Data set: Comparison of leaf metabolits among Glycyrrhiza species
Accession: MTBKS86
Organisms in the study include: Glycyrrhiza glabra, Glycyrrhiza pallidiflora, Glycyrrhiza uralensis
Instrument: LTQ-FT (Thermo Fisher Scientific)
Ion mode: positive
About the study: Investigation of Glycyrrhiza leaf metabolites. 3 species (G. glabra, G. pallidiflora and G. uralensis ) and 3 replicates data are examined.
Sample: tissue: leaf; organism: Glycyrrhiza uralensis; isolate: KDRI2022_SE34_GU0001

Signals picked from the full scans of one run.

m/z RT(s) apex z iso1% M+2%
685.241 387 5.9e4 1 19 -
365.096 387 5.8e4 1 19 -
360.154 387 5.6e4 1 14 29
1386.498 387 4.5e4 1 62 24
476.198 387 3.7e4 - - -
505.176 387 3.2e4 - - -
1027.357 387 3.0e4 - - -
649.218 387 2.8e4 - - -
1026.373 387 2.6e4 - - -
1044.355 387 2.4e4 - - -
351.133 387 2.1e4 - - -
523.187 387 2.0e4 - - -
702.234 389 6.4e4 - - -
723.196 389 5.1e4 - - -
1044.313 389 2.6e4 1 37 -
549.178 389 1.9e4 - - -
235.178 391 2.5e4 - - -
458.173 391 2.4e4 - - -
800.304 391 1.5e4 - - -
264.070 392 6.1e4 1 18 -
246.061 392 5.3e4 - - -
707.210 392 4.0e4 1 26 -
309.998 392 3.3e4 - - -
948.305 392 2.3e4 - - -
246.057 392 1.9e4 - - -
835.746 392 1.8e4 - - -
458.182 392 1.6e4 - - -
264.067 394 7.7e4 1 14 -
965.332 394 7.7e4 1 31 -
606.188 394 6.8e4 1 28 -
970.287 394 6.7e4 1 30 -
527.136 394 5.2e4 - - -
332.155 394 4.3e4 - - -
547.235 394 4.1e4 - - -
315.129 394 3.3e4 - - -
377.042 394 2.8e4 - - -
235.177 394 2.8e4 - - -
664.687 394 2.7e4 2 73 -
1307.446 394 2.2e4 - - -
1228.395 394 2.1e4 - - -
674.272 394 1.6e4 - - -
965.270 394 1.5e4 - - -
379.039 394 1.5e4 - - -
286.053 396 4.5e4 - - -
337.111 396 4.0e4 - - -
644.144 396 3.9e4 - - -
628.144 396 3.1e4 - - -
891.235 396 3.1e4 - - -
623.188 396 2.5e4 - - -
679.227 396 2.4e4 - - -
493.629 396 2.3e4 - - -
302.027 396 2.1e4 - - -
625.162 396 2.0e4 - - -
756.694 396 2.0e4 - - -
281.098 396 1.6e4 - - -
549.118 397 5.8e4 1 29 -
1027.383 397 2.5e4 1 59 -
544.162 397 1.7e4 - - -
510.107 399 3.0e4 - - -
598.159 399 1.9e4 - - -
275.097 401 4.2e4 - - -
677.212 401 2.7e4 - - -
672.256 401 2.7e4 - - -
502.153 401 2.6e4 - - -
445.193 401 2.2e4 - - -
330.140 403 3.0e4 - - -
468.086 403 2.0e4 - - -
247.038 403 1.5e4 - - -
527.119 405 2.6e4 - - -
415.092 405 1.7e4 - - -
746.315 405 1.6e4 1 38 -
746.329 407 6.5e4 1 36 -
468.087 407 6.2e4 - - -
288.069 407 4.5e4 - - -
471.081 407 4.3e4 1 13 -
455.101 407 4.2e4 - - -
471.090 407 3.1e4 - - -
487.070 407 1.9e4 - - -
247.042 409 9.0e4 1 14 -
356.061 409 6.5e4 - - -
263.017 409 3.7e4 - - -
242.085 409 1.8e4 - - -
580.114 409 1.8e4 - - -
247.038 411 3.0e4 - - -
242.083 411 2.6e4 - - -
589.159 411 1.9e4 - - -
404.140 411 1.6e4 - - -
233.063 413 8.6e4 - - -
441.111 413 5.3e4 - - -
349.071 413 4.8e4 - - -
461.098 413 4.0e4 - - -
441.122 413 3.0e4 - - -
457.103 413 2.8e4 - - -
247.040 413 2.8e4 - - -
233.062 413 2.0e4 - - -
559.146 413 1.6e4 - - -
466.140 413 1.5e4 - - -
622.219 415 4.6e4 - - -
233.059 415 3.1e4 - - -
740.247 415 2.4e4 - - -
